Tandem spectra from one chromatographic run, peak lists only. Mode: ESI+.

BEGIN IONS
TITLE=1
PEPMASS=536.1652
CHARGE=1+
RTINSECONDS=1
149.0450 9
167.0556 15
221.0845 3
223.0638 5
239.0951 8
281.0510 15
297.0826 3
299.0620 100
355.0699 5
359.0286 12
415.0370 31
429.0890 7
503.1081 21
519.1396 3
END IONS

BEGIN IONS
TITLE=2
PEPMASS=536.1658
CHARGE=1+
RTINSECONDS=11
149.0452 8
167.0561 15
184.0730 2
219.1943 2
221.0843 2
223.0642 7
239.0975 6
281.0509 15
299.0274 4
299.0616 100
359.0280 10
415.0359 35
503.1085 26
536.1666 2
END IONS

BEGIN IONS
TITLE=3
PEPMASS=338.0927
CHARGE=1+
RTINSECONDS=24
74.0972 100
158.8846 6
218.1952 6
304.2389 6
END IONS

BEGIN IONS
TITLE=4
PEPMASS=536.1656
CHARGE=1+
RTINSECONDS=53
53.9205 5
63.9901 6
73.0583 5
167.0565 7
184.0750 7
234.2921 6
253.1184 8
277.9394 7
281.0536 13
299.0612 100
359.0291 9
415.0355 32
503.1052 25
END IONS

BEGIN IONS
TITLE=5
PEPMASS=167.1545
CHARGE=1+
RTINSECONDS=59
72.0766 4
72.0806 5
84.9604 89
102.9709 16
114.9212 2
120.9809 3
125.9863 9
128.0098 2
143.9974 4
149.0229 2
167.1545 100
END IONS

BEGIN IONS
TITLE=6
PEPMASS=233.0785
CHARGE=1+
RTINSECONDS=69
57.0707 10
71.0566 67
102.0578 5
128.1010 5
151.0005 6
165.0250 7
233.0789 100
END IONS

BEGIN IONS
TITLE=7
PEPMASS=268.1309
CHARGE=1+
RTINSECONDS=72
52.0266 4
56.0059 4
148.9046 5
176.1288 5
197.0416 5
268.1279 100
END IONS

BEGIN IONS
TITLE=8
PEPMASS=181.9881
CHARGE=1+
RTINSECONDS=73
96.9726 29
112.9672 61
115.9695 4
117.9467 5
117.9911 6
130.9775 9
136.0013 4
137.0459 100
140.9618 61
158.9728 37
END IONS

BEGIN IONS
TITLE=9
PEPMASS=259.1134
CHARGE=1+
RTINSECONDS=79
87.1004 1
104.1075 46
105.1108 70
125.0001 1
184.0738 1
185.0774 2
259.1138 100
END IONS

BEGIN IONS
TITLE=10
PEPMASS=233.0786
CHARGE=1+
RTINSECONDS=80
57.0710 8
60.7529 5
64.9544 5
69.6962 6
71.7188 16
71.7229 26
72.8135 5
79.1768 6
96.7134 10
110.2579 6
174.6091 6
233.0791 100
END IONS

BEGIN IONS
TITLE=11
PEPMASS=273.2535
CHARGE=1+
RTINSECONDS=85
70.9935 62
70.9978 100
71.9319 10
96.0065 9
137.8680 11
210.1496 64
228.1602 45
228.1952 89
END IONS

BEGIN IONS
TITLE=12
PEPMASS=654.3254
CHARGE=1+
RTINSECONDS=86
83.8835 4
106.9031 4
113.0240 3
184.0734 100
368.1610 4
376.0620 5
446.3289 5
654.3237 25
END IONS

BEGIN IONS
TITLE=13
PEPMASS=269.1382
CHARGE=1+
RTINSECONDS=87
59.9059 4
69.0456 6
173.1495 4
178.9423 4
187.9963 5
235.8622 4
251.1264 32
269.1390 100
END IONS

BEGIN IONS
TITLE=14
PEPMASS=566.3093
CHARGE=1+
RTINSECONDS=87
72.0710 16
90.9615 4
184.0736 100
253.9727 4
376.3026 4
451.3628 4
566.3083 26
END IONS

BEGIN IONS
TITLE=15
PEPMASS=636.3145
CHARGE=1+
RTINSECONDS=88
73.0861 4
102.8779 4
117.0530 4
134.0406 5
184.0735 100
322.9132 5
324.0085 5
355.8418 5
364.7131 5
403.4426 5
595.8353 6
636.3172 32
END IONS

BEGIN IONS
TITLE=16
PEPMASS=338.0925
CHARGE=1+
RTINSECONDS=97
74.0972 100
169.8928 6
196.8373 6
215.1980 6
END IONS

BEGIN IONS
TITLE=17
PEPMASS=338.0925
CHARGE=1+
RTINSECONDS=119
71.0555 12
71.0594 78
74.0972 100
97.1175 5
119.0186 6
END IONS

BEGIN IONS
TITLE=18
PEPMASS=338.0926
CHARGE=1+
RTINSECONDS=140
71.0513 29
71.0557 41
74.0972 100
102.9699 5
105.0634 5
223.2215 6
244.1512 5
271.9961 6
297.2705 7
END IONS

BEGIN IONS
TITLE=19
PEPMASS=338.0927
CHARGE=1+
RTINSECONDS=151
63.0296 4
71.8893 17
71.8933 11
74.0973 100
END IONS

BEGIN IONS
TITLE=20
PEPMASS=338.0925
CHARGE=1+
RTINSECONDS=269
74.0972 100
99.0449 5
153.8159 3
293.1748 12
317.6972 3
END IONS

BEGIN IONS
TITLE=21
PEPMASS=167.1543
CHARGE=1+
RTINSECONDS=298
84.9604 100
102.9709 15
120.9818 5
125.9865 6
143.9971 5
167.1545 92
END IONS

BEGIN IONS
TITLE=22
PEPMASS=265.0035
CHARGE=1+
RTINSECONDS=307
223.9765 3
237.9921 4
241.9876 10
256.0033 86
265.0036 100
END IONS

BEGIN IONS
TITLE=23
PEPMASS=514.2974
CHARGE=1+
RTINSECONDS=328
74.0973 100
100.1129 10
107.0647 5
184.0736 12
508.6530 6
END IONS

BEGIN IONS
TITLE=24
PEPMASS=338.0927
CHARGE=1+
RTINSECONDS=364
71.8264 11
71.8306 19
74.0972 100
78.6219 4
82.2520 4
110.8776 4
129.3567 4
175.4424 6
251.7493 5
323.4470 5
323.4883 5
END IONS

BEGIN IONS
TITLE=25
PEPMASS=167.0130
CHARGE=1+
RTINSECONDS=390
60.9642 3
71.9708 3
81.0558 3
84.9604 100
102.9711 19
107.0857 3
109.0764 3
120.9809 4
125.9871 8
137.1739 3
143.9973 6
149.0236 5
END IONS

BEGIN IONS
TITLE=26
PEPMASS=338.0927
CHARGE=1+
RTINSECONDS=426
71.0498 30
71.0537 33
71.0580 7
74.0973 100
81.1068 6
END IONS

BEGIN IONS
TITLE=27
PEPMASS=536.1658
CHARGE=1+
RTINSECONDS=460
76.0311 5
130.1292 6
167.0564 8
184.0737 12
281.0517 11
299.0620 100
348.2416 6
359.0263 14
415.0366 31
503.1062 32
END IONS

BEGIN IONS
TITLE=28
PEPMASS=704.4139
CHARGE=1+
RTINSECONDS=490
55.9304 2
94.9476 2
184.0735 100
301.1609 3
320.2826 3
704.4152 17
END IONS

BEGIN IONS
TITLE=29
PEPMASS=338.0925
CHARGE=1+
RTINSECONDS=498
71.0340 17
71.0381 74
74.0972 100
85.9471 5
178.1796 7
201.8579 7
END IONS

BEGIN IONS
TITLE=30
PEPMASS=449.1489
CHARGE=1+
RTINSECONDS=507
184.0741 4
283.9484 3
337.0223 18
393.0863 100
449.1498 23
END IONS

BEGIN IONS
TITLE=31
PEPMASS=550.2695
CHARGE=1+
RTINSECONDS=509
75.9821 4
81.0520 4
89.0069 4
180.1014 5
184.0738 26
369.1197 5
393.0863 10
449.1496 100
458.5494 5
494.2081 21
END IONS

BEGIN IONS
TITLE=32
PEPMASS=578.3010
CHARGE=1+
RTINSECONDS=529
74.0972 100
103.0698 3
107.0302 3
120.1475 3
178.0712 3
184.0741 17
289.7953 4
333.9166 4
484.6604 5
572.3588 5
END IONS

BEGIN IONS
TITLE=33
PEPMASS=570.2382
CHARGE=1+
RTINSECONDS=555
88.0401 34
98.9846 4
106.0508 25
131.0860 7
135.1173 5
173.0218 4
184.0742 21
213.1649 6
262.7883 4
263.8894 4
305.0785 4
385.2736 100
469.1162 8
525.1841 5
END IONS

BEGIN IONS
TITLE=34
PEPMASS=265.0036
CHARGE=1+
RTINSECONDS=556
71.0458 24
223.9755 3
237.9939 2
241.9875 8
256.0033 82
265.0037 100
END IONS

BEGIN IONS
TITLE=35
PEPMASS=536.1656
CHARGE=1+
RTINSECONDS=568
54.0640 5
71.0191 5
167.0559 10
184.0731 46
281.0504 12
299.0619 100
415.0372 26
503.1078 22
END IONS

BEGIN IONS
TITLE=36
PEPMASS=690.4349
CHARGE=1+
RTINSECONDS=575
104.8572 4
139.8654 4
184.0735 100
561.4167 4
690.4296 19
END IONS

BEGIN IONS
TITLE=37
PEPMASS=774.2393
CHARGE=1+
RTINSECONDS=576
70.9802 9
70.9844 45
104.1076 4
126.8956 4
184.0737 100
233.2505 4
308.9388 5
348.2296 4
385.2740 42
550.3214 5
568.3399 19
657.2253 17
730.2990 5
END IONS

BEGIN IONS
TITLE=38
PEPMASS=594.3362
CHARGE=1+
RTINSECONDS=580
184.0734 50
186.9007 7
247.0613 7
284.1073 30
388.0102 7
407.0721 6
434.4726 7
444.3886 8
552.6896 7
594.3391 100
END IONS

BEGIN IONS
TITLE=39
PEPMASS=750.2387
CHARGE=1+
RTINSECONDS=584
104.1074 5
184.0734 100
185.0766 5
245.7989 5
308.9375 9
361.2731 74
396.8808 5
493.2825 5
544.3387 25
633.2346 36
651.9792 5
720.8546 7
723.5386 11
END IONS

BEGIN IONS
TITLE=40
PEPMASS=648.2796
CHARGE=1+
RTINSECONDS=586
54.9409 4
70.0904 4
72.9871 3
92.0116 3
184.0736 47
283.7368 4
312.8680 4
531.2491 42
590.3214 100
END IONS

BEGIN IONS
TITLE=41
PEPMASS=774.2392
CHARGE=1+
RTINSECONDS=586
65.9490 1
104.1075 12
184.0735 65
304.8541 2
308.9385 18
326.9490 2
347.0000 2
364.9610 2
385.2738 100
549.3194 3
550.3292 8
568.3408 32
655.2320 2
657.2294 37
END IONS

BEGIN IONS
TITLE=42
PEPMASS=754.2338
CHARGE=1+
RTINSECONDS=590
104.1077 10
184.0735 100
208.0656 6
209.9375 6
361.2740 49
362.8832 6
393.2359 6
544.3395 21
570.2548 11
633.2281 11
635.2233 27
666.3023 7
686.4976 7
723.4469 9
END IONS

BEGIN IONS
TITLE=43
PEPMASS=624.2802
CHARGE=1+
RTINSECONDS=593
50.0221 5
163.1280 5
184.0735 53
346.6623 6
379.8457 7
507.2478 51
566.3217 100
END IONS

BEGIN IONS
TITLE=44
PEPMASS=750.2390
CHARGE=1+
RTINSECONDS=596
104.1075 15
119.0861 1
184.0735 59
203.1796 5
269.2268 4
308.9384 23
326.9489 2
346.9998 4
361.2739 100
525.3239 2
526.3297 10
544.3400 32
633.2283 60
723.3741 2
END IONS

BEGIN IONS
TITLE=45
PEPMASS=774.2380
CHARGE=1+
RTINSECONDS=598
78.0095 3
80.9395 3
101.0290 3
104.1074 30
184.0737 100
244.2590 4
308.9384 5
385.2730 6
398.8758 4
550.3277 8
568.3370 40
657.2296 54
END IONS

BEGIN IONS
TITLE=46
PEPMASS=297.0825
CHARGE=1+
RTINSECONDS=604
68.6945 11
71.4043 100
96.7189 16
112.8328 11
215.5487 16
253.4469 13
281.0518 54
END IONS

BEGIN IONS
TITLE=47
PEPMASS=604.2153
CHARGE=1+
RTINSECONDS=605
86.0797 3
95.0762 4
184.0735 33
207.1011 26
263.1646 49
265.2502 6
278.2122 4
298.3409 4
546.2567 100
585.0668 4
END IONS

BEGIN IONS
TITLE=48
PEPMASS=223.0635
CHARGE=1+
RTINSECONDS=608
88.0416 5
149.0243 7
177.0556 5
223.0641 100
END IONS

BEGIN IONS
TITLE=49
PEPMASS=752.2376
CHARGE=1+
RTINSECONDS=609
59.0609 4
76.9951 4
104.1078 26
184.0734 100
279.2696 6
354.1570 6
490.8445 7
544.3428 35
596.3082 6
633.2276 42
635.2258 29
723.3550 14
END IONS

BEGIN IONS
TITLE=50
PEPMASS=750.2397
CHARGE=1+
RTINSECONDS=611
57.9971 4
104.1076 21
145.8459 5
180.2330 5
184.0738 100
196.8662 5
308.9369 6
347.0011 6
398.0051 6
414.3921 6
544.3408 43
633.2289 83
671.6075 5
723.2352 7
END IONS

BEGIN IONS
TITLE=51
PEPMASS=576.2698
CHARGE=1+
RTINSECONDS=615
71.8994 41
95.8644 6
164.0089 54
182.7846 8
184.0743 36
239.1513 8
435.2515 57
533.2271 100
576.2689 62
END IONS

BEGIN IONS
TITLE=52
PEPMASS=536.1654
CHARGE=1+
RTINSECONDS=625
71.0397 18
71.0439 64
97.9724 6
114.9584 5
149.0447 8
167.0557 10
184.0738 62
281.0509 12
299.0611 100
415.0377 29
489.0699 6
503.1083 33
END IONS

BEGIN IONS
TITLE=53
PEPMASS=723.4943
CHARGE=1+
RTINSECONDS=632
96.0007 3
120.9665 4
184.0735 100
185.0775 13
226.2507 3
249.2797 2
388.6800 3
568.3443 4
603.5359 23
625.5161 41
END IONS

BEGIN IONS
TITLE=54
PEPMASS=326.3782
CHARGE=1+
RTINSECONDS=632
54.8523 4
56.2558 3
71.3697 37
73.1689 3
85.2626 3
183.1021 21
234.5202 3
260.3219 4
266.3423 4
326.3789 100
END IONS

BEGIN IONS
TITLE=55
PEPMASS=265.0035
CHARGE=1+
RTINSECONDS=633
234.2957 2
241.9875 10
256.0032 86
265.0038 100
END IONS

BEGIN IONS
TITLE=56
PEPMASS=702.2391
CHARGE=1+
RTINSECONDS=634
89.0604 2
104.1077 8
133.0866 2
184.0737 39
217.0759 2
264.0204 2
308.9386 14
313.2738 100
346.9987 3
478.3303 8
496.3389 19
518.3265 3
585.2281 50
604.5371 4
END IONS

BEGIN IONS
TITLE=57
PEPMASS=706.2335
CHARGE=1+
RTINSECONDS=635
71.0465 11
71.0509 4
104.1077 5
184.0736 100
310.9370 6
313.2735 48
314.2789 3
315.2812 2
459.2489 2
478.3282 2
496.3409 7
518.3194 5
585.2271 8
587.2263 19
END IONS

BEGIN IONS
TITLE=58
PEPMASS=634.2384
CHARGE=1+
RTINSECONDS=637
80.0378 2
86.0972 3
184.0737 35
199.0133 3
339.8007 3
384.1843 4
436.8759 3
459.2511 25
463.2393 3
518.3223 100
625.6713 3
END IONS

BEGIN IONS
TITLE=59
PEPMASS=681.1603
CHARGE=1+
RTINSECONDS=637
130.9458 4
184.0735 55
259.2665 5
330.9219 6
332.9194 19
643.1851 39
645.1846 100
END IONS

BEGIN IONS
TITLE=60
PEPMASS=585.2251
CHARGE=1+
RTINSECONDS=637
51.0626 3
59.0222 3
104.1075 53
184.0732 35
273.9706 6
287.9272 4
290.9721 24
291.9806 4
328.9873 41
346.9993 32
449.2350 20
526.1541 12
529.2023 44
585.2283 100
END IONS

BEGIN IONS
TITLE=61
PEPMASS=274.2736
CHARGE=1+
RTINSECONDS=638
59.1186 3
71.1870 4
71.1901 24
71.1944 10
84.1912 3
102.0733 3
103.1493 3
107.3286 4
129.7757 3
274.2742 100
END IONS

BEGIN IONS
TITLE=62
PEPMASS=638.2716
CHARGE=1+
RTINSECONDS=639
80.0772 3
99.9297 3
137.0045 3
184.0735 49
192.8188 4
209.8166 3
277.1143 4
358.0274 3
459.2494 25
518.3223 100
520.3217 4
585.5754 3
592.2581 5
END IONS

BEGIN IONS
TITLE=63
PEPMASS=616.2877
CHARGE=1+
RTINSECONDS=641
54.9218 5
57.9252 4
104.1076 4
152.1283 6
184.0736 73
223.1650 5
282.8778 6
459.2447 10
491.1492 5
518.3221 100
END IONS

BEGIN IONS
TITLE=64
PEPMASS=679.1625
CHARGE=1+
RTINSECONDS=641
173.9290 3
184.0735 49
190.0774 3
195.8555 3
220.0261 3
330.9210 14
348.9313 13
366.8972 4
643.1868 100
671.4187 4
END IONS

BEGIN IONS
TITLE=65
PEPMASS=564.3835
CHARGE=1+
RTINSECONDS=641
63.0188 3
97.1089 3
104.1078 14
156.1300 3
184.0732 29
248.1199 4
284.1076 14
310.1609 3
326.1544 13
419.3122 3
522.7202 4
564.3858 100
END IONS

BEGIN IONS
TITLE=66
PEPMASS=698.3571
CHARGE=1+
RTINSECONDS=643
73.9970 4
97.8764 3
107.9513 4
184.0736 75
238.2094 4
518.3139 4
519.4411 5
546.1461 5
635.2905 100
653.2999 65
END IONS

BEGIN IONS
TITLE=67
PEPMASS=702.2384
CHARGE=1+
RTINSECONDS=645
89.0606 1
104.1075 6
133.0861 2
177.1124 1
184.0735 23
308.9388 17
313.2739 100
326.9496 1
346.9981 3
478.3310 8
496.3401 16
518.3209 3
585.2288 51
604.5369 2
END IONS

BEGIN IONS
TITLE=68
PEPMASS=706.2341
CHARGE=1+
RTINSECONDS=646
104.1077 5
184.0736 100
310.9346 8
312.9324 2
313.2738 72
314.2775 5
315.2806 2
478.3285 5
496.3393 11
518.3228 5
585.2276 8
587.2266 26
589.2313 2
618.3543 1
END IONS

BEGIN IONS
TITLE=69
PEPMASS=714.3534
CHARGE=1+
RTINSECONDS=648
184.0735 100
185.0769 4
198.9777 5
417.2844 6
493.4260 5
621.2739 37
END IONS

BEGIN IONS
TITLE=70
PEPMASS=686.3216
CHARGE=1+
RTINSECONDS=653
55.9424 4
83.9660 5
104.1077 6
114.0136 5
154.8581 5
177.0181 6
179.8882 5
184.0732 81
329.6928 5
431.0873 7
565.2086 21
573.5899 6
595.2206 6
621.2736 100
END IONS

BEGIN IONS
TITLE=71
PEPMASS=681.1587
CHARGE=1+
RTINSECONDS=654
104.1073 41
184.0737 60
250.8675 5
276.8453 5
280.2843 4
288.9279 16
297.6862 4
299.0856 4
322.9164 5
332.9171 7
466.7156 5
470.7276 5
643.1881 52
645.1849 100
END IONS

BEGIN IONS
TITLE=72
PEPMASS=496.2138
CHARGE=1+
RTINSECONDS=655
104.1075 100
184.0736 81
258.1100 1
478.3300 21
END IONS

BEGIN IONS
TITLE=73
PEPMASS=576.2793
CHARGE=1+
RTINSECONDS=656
71.0899 17
90.9727 1
104.1075 34
118.0488 1
130.9913 1
133.0863 2
144.8441 1
184.0738 5
283.1763 2
459.2494 14
479.3950 16
496.4170 2
518.3223 100
END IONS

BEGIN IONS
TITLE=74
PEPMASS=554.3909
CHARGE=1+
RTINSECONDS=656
71.0368 18
71.0413 19
104.1077 28
184.0731 24
413.3076 3
422.3031 3
476.1218 3
496.3399 100
506.6691 3
END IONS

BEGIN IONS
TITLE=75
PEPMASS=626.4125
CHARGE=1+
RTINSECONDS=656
104.1077 13
124.9785 3
184.0737 50
478.3292 6
496.3394 100
497.3449 8
499.3505 4
END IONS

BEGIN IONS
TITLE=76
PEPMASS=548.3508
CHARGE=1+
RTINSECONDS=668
71.1024 14
86.0971 2
94.0049 2
184.0738 8
225.0334 2
284.1067 28
345.8911 2
544.7683 2
548.3527 100
END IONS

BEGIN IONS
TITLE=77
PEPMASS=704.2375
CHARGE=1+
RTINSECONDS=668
72.0119 3
89.0604 4
104.1075 28
133.0865 2
184.0736 40
308.9391 5
310.9352 9
313.2747 13
347.0005 5
478.3297 19
496.3401 55
518.3229 6
585.2286 100
587.2266 56
END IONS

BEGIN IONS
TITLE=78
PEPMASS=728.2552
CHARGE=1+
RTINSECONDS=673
104.1077 21
135.8537 2
184.0737 60
308.9392 10
339.2895 18
504.3457 13
522.3561 43
611.2443 100
723.2849 4
END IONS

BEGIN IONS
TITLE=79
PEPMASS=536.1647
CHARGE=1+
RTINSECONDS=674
174.9426 5
184.0735 44
204.9440 7
239.0979 7
245.8695 6
281.0503 11
299.0618 100
348.3367 7
383.7126 5
396.0321 6
415.0366 36
503.1099 23
END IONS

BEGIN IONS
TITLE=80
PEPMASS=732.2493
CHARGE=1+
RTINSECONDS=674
71.9291 27
104.1077 29
184.0735 100
339.2919 10
392.1148 6
448.9550 5
497.7656 5
504.3404 16
522.3591 44
526.0409 6
611.2402 28
613.2422 82
630.9259 5
723.3539 7
END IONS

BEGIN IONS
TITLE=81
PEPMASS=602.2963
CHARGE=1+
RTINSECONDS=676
50.9304 2
57.0676 2
58.9373 2
84.0312 2
90.9858 2
104.1076 40
125.9285 2
155.8516 2
184.0737 21
356.1440 2
485.2627 16
544.3380 100
END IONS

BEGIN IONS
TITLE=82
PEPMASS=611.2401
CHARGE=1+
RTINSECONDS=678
104.1076 57
184.0733 41
273.9702 6
287.9256 7
290.9729 30
328.9870 39
347.0000 51
355.0704 18
356.0695 30
475.2512 27
552.1819 6
555.2178 56
555.2950 7
611.2468 100
END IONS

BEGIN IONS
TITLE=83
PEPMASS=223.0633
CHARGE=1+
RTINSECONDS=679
73.9450 10
99.9267 13
113.0233 11
149.0238 26
223.0636 100
END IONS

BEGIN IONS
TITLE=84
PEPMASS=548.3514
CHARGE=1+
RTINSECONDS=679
104.1079 2
119.0865 3
149.0966 2
184.0737 93
266.0970 3
283.1121 2
284.1068 26
396.8892 2
492.1028 2
500.2777 2
548.3534 100
END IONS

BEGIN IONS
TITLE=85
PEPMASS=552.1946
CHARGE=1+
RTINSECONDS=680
65.9868 4
120.9668 11
164.0083 60
184.0735 78
186.0776 6
254.9172 6
389.3053 7
436.0675 6
471.1161 8
509.2639 100
END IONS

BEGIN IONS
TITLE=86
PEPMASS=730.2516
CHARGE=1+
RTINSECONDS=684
104.1075 35
120.9461 4
124.8607 4
184.0736 84
308.9402 5
339.2901 9
448.7033 5
504.3440 16
522.3561 62
611.2449 100
613.2422 51
723.4507 6
END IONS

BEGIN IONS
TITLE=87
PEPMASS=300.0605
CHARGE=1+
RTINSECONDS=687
61.0317 5
71.0794 15
71.0836 43
85.0941 4
98.8929 4
112.9664 4
135.0920 5
141.8530 4
143.8435 4
185.1741 5
282.0531 6
282.2806 7
300.0627 100
END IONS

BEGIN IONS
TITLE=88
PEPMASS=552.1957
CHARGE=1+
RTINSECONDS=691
108.1087 6
164.0091 15
184.0736 54
441.2408 9
491.2563 11
506.2645 11
509.2668 100
END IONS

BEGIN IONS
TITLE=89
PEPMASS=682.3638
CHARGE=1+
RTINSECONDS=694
71.0679 76
86.0975 6
125.0010 5
142.9381 6
184.0737 100
425.5147 6
518.2776 7
581.2388 10
637.3111 47
654.4235 7
682.3602 12
END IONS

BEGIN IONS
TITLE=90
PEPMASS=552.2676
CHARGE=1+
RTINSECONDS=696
53.9195 2
127.9836 2
161.8369 2
167.9794 3
184.0731 13
222.7779 2
222.8019 2
325.1111 2
402.1087 2
455.2856 2
467.1818 2
484.2793 2
506.2617 13
552.2668 100
END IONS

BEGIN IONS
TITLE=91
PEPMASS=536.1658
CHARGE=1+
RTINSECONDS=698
167.0567 5
184.0736 100
190.8654 4
236.2100 5
243.0438 4
281.0524 15
299.0625 76
415.0382 24
435.2336 9
491.2939 35
503.1041 21
END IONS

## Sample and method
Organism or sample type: Mus musculus
Acquired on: Q Exactive
Material: whole brain
Genotype: wild type
Extract: chloroform lipid extract, 3x diluted
Title: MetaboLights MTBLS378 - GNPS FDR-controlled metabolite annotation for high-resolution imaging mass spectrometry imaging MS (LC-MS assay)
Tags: GNPS Metabolomics MetaboLights
